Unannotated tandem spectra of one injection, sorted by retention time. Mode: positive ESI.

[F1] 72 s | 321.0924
mz  abundance
234.0434  4
233.0402  49
229.0091  13
219.0246  3
62.9829  100

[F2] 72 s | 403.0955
mz  abundance
275.0510  7
247.0561  10
234.0437  6
233.0403  100
229.0091  14
133.0243  6
112.8964  2
98.9197  2
96.9227  5
62.9829  38

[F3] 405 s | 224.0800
mz  abundance
224.0800  100
222.0245  19
196.8369  2
113.0102  8
112.0179  3
111.0144  15
99.0382  2
90.0841  2
63.9038  2

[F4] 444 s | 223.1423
mz  abundance
223.1423  100
166.0506  4
113.0605  1
113.0103  3
112.0876  9
112.0222  4
112.0177  3
111.0144  5
70.0662  13

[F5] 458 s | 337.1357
mz  abundance
337.1357  93
321.1322  3
320.1284  19
319.1252  100
279.0933  4
228.0486  3
59.0615  16

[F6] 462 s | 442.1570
mz  abundance
442.1572  100
397.1548  7
396.1780  1
396.1516  29
295.0848  1
294.0814  3
279.0936  1
278.1093  3
262.0912  4

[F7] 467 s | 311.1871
mz  abundance
311.1873  49
242.1483  3
241.1455  26
225.1226  14
224.1189  100
154.1230  12
145.0766  3
144.0687  4
129.1028  3
84.0818  49

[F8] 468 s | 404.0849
mz  abundance
404.0849  65
358.0792  3
305.1289  21
304.1255  100
301.0951  4
300.0918  28
285.0811  7
279.1133  14
278.1099  94
263.0987  4
233.0407  3
96.0065  9

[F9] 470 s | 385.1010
mz  abundance
385.1013  25
383.1063  100
339.0959  7
338.0938  19
337.1008  31
336.0976  3
279.1135  6
278.1096  4
263.0948  2

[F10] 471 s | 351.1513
mz  abundance
351.1515  91
334.1443  24
333.1408  100

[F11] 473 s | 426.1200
mz  abundance
426.1205  100
424.1131  4
384.1031  1
383.1064  7
382.1029  29
381.1184  4
380.1151  17
379.1111  1
378.1085  1
349.1185  3
348.1154  13
337.1007  1
336.0976  7
304.0566  1
303.1139  2
302.1100  7
294.0814  2
280.0976  1
279.1133  1
279.0943  7
278.1100  7
262.0903  2
164.0169  11

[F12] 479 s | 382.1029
mz  abundance
382.1033  100
380.1694  1
337.1009  6
336.1180  1
336.0976  28
278.1099  5
262.0912  1
160.0875  1
92.0478  1

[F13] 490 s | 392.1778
mz  abundance
392.1780  100
347.1759  6
346.1726  26
278.1099  2
149.0238  1

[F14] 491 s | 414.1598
mz  abundance
414.1601  100
382.0396  1
368.1544  1
358.2848  1
347.1761  3
346.1729  15
301.0954  5
300.0919  21
278.1099  4
203.2209  3
202.2174  21
142.1597  3
113.9725  1
92.0474  1
81.9122  1
56.0016  1

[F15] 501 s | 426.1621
mz  abundance
426.1624  100
408.1512  1
381.1603  8
380.1569  30
355.0646  1
294.0811  3
293.0731  1
278.1098  1
263.0948  1
262.0912  4

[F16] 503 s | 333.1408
mz  abundance
333.1408  100
164.9205  3
108.0977  2
107.9675  3
92.0485  5
89.8781  2
76.8852  2
59.0615  23
55.9717  2

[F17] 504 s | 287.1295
mz  abundance
287.1297  100
285.1356  2
271.1092  2
270.1032  3
260.0948  1
258.1114  1
257.1078  1
219.0576  1
193.9528  21
192.9581  2
191.9545  4
186.0668  1
175.9419  1
145.0718  5
144.0688  58
143.0609  5

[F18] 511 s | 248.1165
mz  abundance
248.1163  100
246.1060  17
245.0050  5
220.2690  4
199.1068  6
198.1036  23
178.1601  5
170.0702  4
144.0690  17
127.1627  4
102.0379  7
92.0481  4
71.0343  5
56.0507  4

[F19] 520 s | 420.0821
mz  abundance
420.0823  19
310.0714  18
309.0681  100
297.0501  3
249.0316  14
219.0576  6
202.0327  2
112.0222  5

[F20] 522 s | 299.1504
mz  abundance
299.1507  100
272.1185  3
271.1108  5
271.0795  2
270.1031  4
266.1663  1
256.1447  1
228.1500  1
225.0739  1
211.0582  3
187.0703  1
186.0668  16
182.0722  1
160.0875  1
145.0769  1
144.0684  1
86.0974  4
58.0662  1

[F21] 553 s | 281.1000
mz  abundance
281.1002  10
279.0939  100
220.0609  4
219.0576  12
201.0469  3

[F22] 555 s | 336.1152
mz  abundance
336.1152  20
319.1563  3
305.0923  4
304.0891  25
293.1099  2
280.0972  17
279.0939  100
59.0615  62

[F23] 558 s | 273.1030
mz  abundance
273.1028  100
273.0721  1
272.1188  21

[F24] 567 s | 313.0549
mz  abundance
313.0549  100
297.1144  2
287.1307  1
273.1026  2
271.1104  1
270.1031  1
255.0153  2
254.0219  1
253.0185  9
219.0576  3

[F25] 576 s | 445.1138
mz  abundance
346.1075  9
345.1047  42
318.1130  15
317.1098  100
294.0809  6
264.1026  7
263.0991  57
262.0911  8
261.1140  6
183.0229  25
167.0277  7
155.0279  20
92.0475  2

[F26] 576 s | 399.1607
mz  abundance
399.1611  100
317.0708  1
270.1038  1
259.1448  1
191.0828  1
119.1268  1
118.1232  1

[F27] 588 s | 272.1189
mz  abundance
272.1189  100
128.0501  1

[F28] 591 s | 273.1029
mz  abundance
273.1028  100
255.0921  1

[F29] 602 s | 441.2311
mz  abundance
396.2095  4
314.1397  15
313.1364  100
312.1333  11
311.1296  11
288.1302  4
287.1270  19
286.1219  80
285.1137  4
270.1030  6

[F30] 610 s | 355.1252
mz  abundance
355.1252  100
353.1766  4
339.1612  5
309.7845  1
295.0890  1
287.1299  33
285.7388  1
277.0786  1
273.1028  40
272.1176  1
271.1109  3
270.1030  10
233.1374  1
219.0583  7
201.0473  1
163.1330  1
119.0706  1
110.9543  1
104.0795  1
103.0762  22
101.0972  1
92.0494  1
87.0450  2
82.0374  1
59.0503  7

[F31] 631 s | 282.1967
mz  abundance
282.1971  100
280.0974  9
221.0643  1
220.0610  1
143.0607  1

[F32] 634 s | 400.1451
mz  abundance
400.1449  100
382.1346  1
372.1513  2
118.1233  1

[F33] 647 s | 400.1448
mz  abundance
400.1447  100
296.2955  1
165.0916  1
133.0560  1
99.9834  1
84.0417  1
83.0239  1

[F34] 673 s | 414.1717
mz  abundance
414.1718  43
397.1457  4
287.1297  20
272.1161  23
271.1107  98
270.1031  100
259.1236  3
247.1236  7
145.0767  5
144.0684  3
130.0658  3
119.0860  3

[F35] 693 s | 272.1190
mz  abundance
272.1187  100
68.0294  1

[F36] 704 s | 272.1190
mz  abundance
272.1187  100

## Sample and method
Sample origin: Homo sapiens
MS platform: Q Exactive
Study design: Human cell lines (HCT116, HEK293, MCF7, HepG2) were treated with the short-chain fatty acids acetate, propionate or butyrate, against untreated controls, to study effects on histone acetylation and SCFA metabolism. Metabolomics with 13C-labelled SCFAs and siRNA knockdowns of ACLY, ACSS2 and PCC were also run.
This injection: material: cultured cells
Project: Data for: Short-chain fatty acids activate acetyltransferase p300/CBP
